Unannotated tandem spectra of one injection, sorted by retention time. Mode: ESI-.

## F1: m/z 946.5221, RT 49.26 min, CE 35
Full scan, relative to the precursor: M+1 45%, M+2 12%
354.316 | 3;
482.333 | 100;
591.419 | 21;
595.440 | 8;
758.451 | 5;
771.577 | 24;
776.447 | 7;
815.442 | 11;
882.516 | 11;
884.588 | 6;
928.472 | 27

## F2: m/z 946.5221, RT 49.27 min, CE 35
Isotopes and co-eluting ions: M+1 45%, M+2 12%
482.330 | 100;
483.362 | 24;
591.424 | 17;
592.469 | 5;
595.561 | 4;
596.516 | 3;
613.462 | 3;
758.580 | 3;
771.506 | 18;
772.641 | 8;
776.463 | 8;
777.602 | 3;
815.427 | 12;
816.523 | 4;
882.792 | 4;
883.652 | 3;
928.492 | 25;
929.539 | 16

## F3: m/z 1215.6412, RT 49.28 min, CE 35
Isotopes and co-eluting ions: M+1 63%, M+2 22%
498.400 | 2;
1054.652 | 3;
1155.792 | 7;
1167.575 | 4;
1185.623 | 100;
1197.609 | 17

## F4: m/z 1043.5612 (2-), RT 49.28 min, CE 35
1984.090 | 100

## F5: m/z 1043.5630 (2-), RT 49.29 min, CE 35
507.671 | 40;
645.481 | 46;
964.506 | 81;
986.839 | 33;
1795.141 | 35;
1877.056 | 16;
1914.907 | 100;
1969.287 | 59;
1987.296 | 49;
1989.437 | 68;
1999.420 | 31

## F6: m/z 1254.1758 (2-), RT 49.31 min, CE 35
1210.169 | 47;
1232.144 | 100;
1232.820 | 2;
1989.689 | 6

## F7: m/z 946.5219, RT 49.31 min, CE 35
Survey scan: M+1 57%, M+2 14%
482.309 | 100;
483.334 | 30;
591.408 | 16;
592.347 | 9;
595.390 | 6;
613.519 | 3;
702.404 | 4;
758.410 | 4;
771.484 | 18;
772.580 | 12;
776.524 | 6;
777.485 | 5;
815.397 | 14;
816.473 | 7;
882.604 | 4;
883.607 | 4;
928.496 | 30;
929.545 | 17

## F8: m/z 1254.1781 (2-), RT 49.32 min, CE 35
1210.436 | 41;
1232.380 | 100

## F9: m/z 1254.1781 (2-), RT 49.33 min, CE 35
1115.947 | 2;
1210.152 | 38;
1232.062 | 100;
1235.451 | 4;
1237.814 | 3;
1963.083 | 3

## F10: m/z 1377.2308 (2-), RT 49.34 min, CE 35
1333.135 | 27;
1355.099 | 100;
1355.739 | 4

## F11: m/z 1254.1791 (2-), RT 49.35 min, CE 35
1210.166 | 46;
1232.149 | 100

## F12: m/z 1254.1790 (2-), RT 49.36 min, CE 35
584.402 | 3;
862.382 | 4;
1042.680 | 2;
1120.767 | 3;
1210.360 | 24;
1224.923 | 3;
1232.205 | 100;
1233.069 | 7;
1234.771 | 5;
1235.671 | 6;
1236.770 | 6;
1722.286 | 2;
1939.434 | 4;
1941.041 | 5

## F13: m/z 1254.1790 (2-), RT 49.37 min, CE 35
1210.417 | 36;
1232.387 | 100

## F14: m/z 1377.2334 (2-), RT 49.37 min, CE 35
1333.195 | 29;
1355.169 | 100

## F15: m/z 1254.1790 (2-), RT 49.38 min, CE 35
1210.903 | 36;
1232.726 | 100

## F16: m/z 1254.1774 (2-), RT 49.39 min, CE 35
1210.161 | 45;
1232.108 | 100

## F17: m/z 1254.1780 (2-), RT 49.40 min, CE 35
1210.420 | 38;
1232.356 | 100

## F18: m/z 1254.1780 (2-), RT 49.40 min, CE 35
384.490 | 5;
402.165 | 9;
409.613 | 6;
626.505 | 8;
784.443 | 26;
823.871 | 6;
875.744 | 8;
894.532 | 21;
988.542 | 7;
1210.217 | 81;
1232.093 | 100;
1236.844 | 14;
1849.781 | 6;
1865.857 | 8;
1874.787 | 8;
1931.903 | 7;
1987.695 | 6;
1998.168 | 6

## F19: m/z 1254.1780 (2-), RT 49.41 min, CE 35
1210.841 | 37;
1232.750 | 100

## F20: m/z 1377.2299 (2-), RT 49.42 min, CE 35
1333.177 | 27;
1355.195 | 100

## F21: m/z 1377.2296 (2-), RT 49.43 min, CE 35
1333.466 | 28;
1355.413 | 100

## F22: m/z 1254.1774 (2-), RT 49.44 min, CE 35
1210.838 | 39;
1232.754 | 100

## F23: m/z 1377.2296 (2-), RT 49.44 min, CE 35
1333.178 | 33;
1355.121 | 100

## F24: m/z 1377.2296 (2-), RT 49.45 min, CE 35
1333.888 | 28;
1355.840 | 100

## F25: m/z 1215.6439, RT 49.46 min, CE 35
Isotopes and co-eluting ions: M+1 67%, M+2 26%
1054.540 | 2;
1155.613 | 7;
1167.591 | 3;
1185.675 | 100;
1197.603 | 14

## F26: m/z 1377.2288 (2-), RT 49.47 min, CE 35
1333.493 | 30;
1355.491 | 100

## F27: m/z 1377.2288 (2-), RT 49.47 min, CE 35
1333.146 | 32;
1355.156 | 100

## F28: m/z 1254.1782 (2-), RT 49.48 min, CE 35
1210.720 | 2;
1211.511 | 40;
1232.802 | 8;
1233.467 | 100

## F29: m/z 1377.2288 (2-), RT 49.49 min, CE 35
1333.877 | 30;
1355.833 | 100;
1968.005 | 2

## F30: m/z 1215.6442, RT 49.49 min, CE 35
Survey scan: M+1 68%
1054.667 | 2;
1155.694 | 7;
1167.690 | 3;
1185.613 | 100;
1197.640 | 14

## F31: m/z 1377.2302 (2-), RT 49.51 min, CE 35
1333.528 | 30;
1355.451 | 100

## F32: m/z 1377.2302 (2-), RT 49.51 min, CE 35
1333.123 | 30;
1355.105 | 100

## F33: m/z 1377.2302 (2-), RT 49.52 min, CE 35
1333.870 | 30;
1355.799 | 100

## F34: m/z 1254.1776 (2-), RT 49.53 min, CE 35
1211.341 | 39;
1233.295 | 100

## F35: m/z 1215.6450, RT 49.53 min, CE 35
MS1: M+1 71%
1054.511 | 2;
1155.629 | 7;
1156.611 | 4;
1167.664 | 3;
1168.762 | 3;
1185.662 | 100;
1186.651 | 60;
1197.656 | 12;
1198.626 | 9

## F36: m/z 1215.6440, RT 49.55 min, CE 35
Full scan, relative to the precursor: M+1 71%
1155.661 | 7;
1156.699 | 4;
1167.624 | 2;
1168.588 | 2;
1185.616 | 100;
1186.619 | 54;
1197.647 | 13;
1198.691 | 8

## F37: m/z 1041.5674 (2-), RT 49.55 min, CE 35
997.657 | 60;
1019.652 | 100

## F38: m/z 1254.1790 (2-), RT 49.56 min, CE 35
1211.371 | 38;
1233.337 | 100

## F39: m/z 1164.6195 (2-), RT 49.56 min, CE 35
1120.833 | 41;
1142.756 | 100

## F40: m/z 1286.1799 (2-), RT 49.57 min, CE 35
1242.271 | 37;
1264.166 | 100

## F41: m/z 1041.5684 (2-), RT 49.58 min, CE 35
997.672 | 51;
1019.592 | 100

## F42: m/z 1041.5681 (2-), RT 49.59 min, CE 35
686.343 | 7;
699.694 | 3;
907.762 | 2;
997.732 | 14;
1010.581 | 4;
1019.436 | 14;
1892.566 | 4;
1927.905 | 3;
1989.357 | 5;
1991.498 | 100;
1994.756 | 9;
1999.849 | 2

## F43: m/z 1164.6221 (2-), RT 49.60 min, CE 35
1120.872 | 41;
1142.765 | 100

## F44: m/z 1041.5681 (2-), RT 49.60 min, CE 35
998.048 | 53;
1019.952 | 100

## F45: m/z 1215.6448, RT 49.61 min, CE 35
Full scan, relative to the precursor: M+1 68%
1054.576 | 3;
1155.712 | 5;
1156.601 | 4;
1167.602 | 3;
1168.741 | 2;
1185.625 | 100;
1186.619 | 57;
1197.585 | 12;
1198.620 | 9

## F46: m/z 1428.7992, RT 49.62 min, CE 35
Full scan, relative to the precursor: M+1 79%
741.519 | 5;
800.573 | 8;
921.669 | 3;
951.720 | 5;
1009.647 | 5;
1026.736 | 5;
1155.768 | 3;
1194.772 | 9;
1201.725 | 3;
1206.648 | 5;
1314.843 | 4;
1364.782 | 3;
1381.698 | 22;
1393.869 | 4;
1394.748 | 12;
1398.731 | 100;
1410.805 | 21;
1411.753 | 55

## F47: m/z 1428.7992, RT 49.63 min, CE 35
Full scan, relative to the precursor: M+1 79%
741.487 | 5;
783.566 | 6;
800.522 | 12;
951.640 | 8;
1009.655 | 6;
1026.612 | 6;
1194.681 | 12;
1314.834 | 6;
1381.729 | 18;
1382.698 | 12;
1393.881 | 6;
1394.825 | 14;
1395.843 | 7;
1398.760 | 100;
1399.807 | 74;
1410.730 | 19;
1411.767 | 71;
1412.773 | 39

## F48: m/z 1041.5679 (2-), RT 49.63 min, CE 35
997.640 | 58;
1019.602 | 100

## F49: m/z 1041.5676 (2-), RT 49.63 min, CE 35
997.647 | 53;
1019.510 | 100;
1380.640 | 2

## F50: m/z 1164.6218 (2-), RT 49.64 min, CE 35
1120.879 | 43;
1142.776 | 100

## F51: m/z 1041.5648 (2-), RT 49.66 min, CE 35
997.600 | 57;
1019.487 | 100;
1964.854 | 10;
1976.689 | 3

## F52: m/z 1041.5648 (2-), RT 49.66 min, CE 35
997.993 | 52;
1019.837 | 100;
1020.633 | 3

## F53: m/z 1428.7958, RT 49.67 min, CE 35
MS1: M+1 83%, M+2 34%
686.585 | 3;
711.465 | 3;
783.629 | 3;
800.545 | 8;
921.628 | 3;
951.593 | 6;
1009.760 | 3;
1026.637 | 4;
1194.660 | 7;
1206.707 | 3;
1314.824 | 5;
1364.747 | 4;
1381.762 | 15;
1393.945 | 5;
1394.808 | 12;
1398.751 | 100;
1410.928 | 26;
1411.867 | 52

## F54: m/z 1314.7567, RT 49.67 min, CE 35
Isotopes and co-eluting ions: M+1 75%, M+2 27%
686.531 | 10;
711.545 | 4;
741.506 | 6;
912.736 | 7;
921.694 | 4;
951.635 | 5;
1048.731 | 2;
1080.747 | 5;
1092.653 | 3;
1284.790 | 100;
1296.703 | 13

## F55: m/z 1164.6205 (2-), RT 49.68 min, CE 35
1120.621 | 48;
1142.528 | 100

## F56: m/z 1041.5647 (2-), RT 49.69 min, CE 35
998.010 | 50;
998.633 | 3;
1019.970 | 100

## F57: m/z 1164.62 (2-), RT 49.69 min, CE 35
1120.938 | 35;
1121.708 | 3;
1142.911 | 100

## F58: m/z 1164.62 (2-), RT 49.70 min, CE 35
1120.588 | 48;
1142.556 | 100

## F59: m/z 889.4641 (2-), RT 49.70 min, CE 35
867.717 | 100

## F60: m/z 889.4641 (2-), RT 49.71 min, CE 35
867.513 | 100

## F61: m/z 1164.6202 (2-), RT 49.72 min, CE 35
1120.602 | 15;
1121.227 | 22;
1142.913 | 100

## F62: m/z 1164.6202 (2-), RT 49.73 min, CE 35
1120.654 | 50;
1142.566 | 100

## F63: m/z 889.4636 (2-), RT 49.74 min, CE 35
867.740 | 100

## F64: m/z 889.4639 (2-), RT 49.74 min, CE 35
867.495 | 100

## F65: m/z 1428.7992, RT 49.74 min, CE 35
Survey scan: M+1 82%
686.449 | 3;
741.472 | 3;
800.547 | 7;
921.651 | 4;
951.581 | 5;
1009.618 | 4;
1026.632 | 4;
1137.630 | 3;
1194.681 | 10;
1206.680 | 4;
1314.849 | 5;
1364.830 | 4;
1381.633 | 17;
1393.660 | 4;
1394.757 | 12;
1398.723 | 100;
1410.752 | 21;
1411.696 | 53

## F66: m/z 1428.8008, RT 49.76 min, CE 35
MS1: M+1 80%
800.570 | 7;
951.624 | 7;
1009.811 | 7;
1026.630 | 7;
1194.732 | 10;
1206.587 | 5;
1207.614 | 4;
1314.730 | 5;
1381.805 | 18;
1382.774 | 11;
1393.813 | 5;
1394.770 | 14;
1395.722 | 6;
1398.721 | 100;
1399.787 | 76;
1410.880 | 26;
1411.736 | 68;
1412.723 | 33

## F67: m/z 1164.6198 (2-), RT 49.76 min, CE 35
1120.683 | 15;
1121.286 | 21;
1142.918 | 100

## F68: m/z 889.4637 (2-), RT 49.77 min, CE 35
867.716 | 100

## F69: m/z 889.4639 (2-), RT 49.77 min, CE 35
867.491 | 100

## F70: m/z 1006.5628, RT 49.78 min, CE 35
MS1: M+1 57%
336.255 | 4;
354.267 | 32;
392.437 | 4;
485.383 | 14;
502.479 | 10;
503.441 | 18;
517.408 | 6;
520.438 | 16;
612.378 | 3;
613.523 | 2;
630.407 | 98;
633.424 | 2;
686.583 | 4;
730.496 | 100;
748.497 | 3;
793.536 | 8;
831.627 | 3;
988.606 | 4

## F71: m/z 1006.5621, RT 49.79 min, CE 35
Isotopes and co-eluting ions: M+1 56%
336.192 | 3;
354.334 | 24;
392.334 | 4;
485.464 | 10;
502.369 | 6;
503.414 | 14;
517.376 | 4;
520.379 | 9;
612.551 | 4;
630.458 | 82;
730.487 | 100;
748.419 | 4;
793.617 | 6;
831.507 | 4;
988.655 | 2;
989.622 | 3

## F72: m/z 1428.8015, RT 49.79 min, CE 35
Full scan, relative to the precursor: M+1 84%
741.515 | 5;
783.605 | 5;
800.520 | 9;
951.632 | 5;
1009.666 | 5;
1026.585 | 5;
1194.641 | 10;
1206.596 | 5;
1314.806 | 5;
1381.684 | 18;
1382.772 | 13;
1394.774 | 12;
1395.812 | 9;
1398.791 | 100;
1399.804 | 68;
1410.932 | 26;
1411.729 | 63;
1412.755 | 40

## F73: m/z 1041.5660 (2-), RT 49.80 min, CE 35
998.525 | 49;
1020.443 | 100

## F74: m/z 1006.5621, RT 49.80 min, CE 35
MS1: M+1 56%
354.250 | 34;
355.262 | 4;
392.331 | 5;
485.513 | 7;
502.544 | 11;
503.411 | 19;
504.416 | 5;
517.433 | 5;
520.392 | 16;
521.434 | 5;
630.490 | 90;
631.510 | 32;
730.489 | 100;
731.504 | 42;
793.439 | 9;
794.577 | 7;
988.504 | 4;
989.629 | 5

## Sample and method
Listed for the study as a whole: food metagenome, blank sample
Mass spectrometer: LTQ-FT (Thermo Fisher Scientific)
Sample: organism: food metagenome; food: Yogurt
Title: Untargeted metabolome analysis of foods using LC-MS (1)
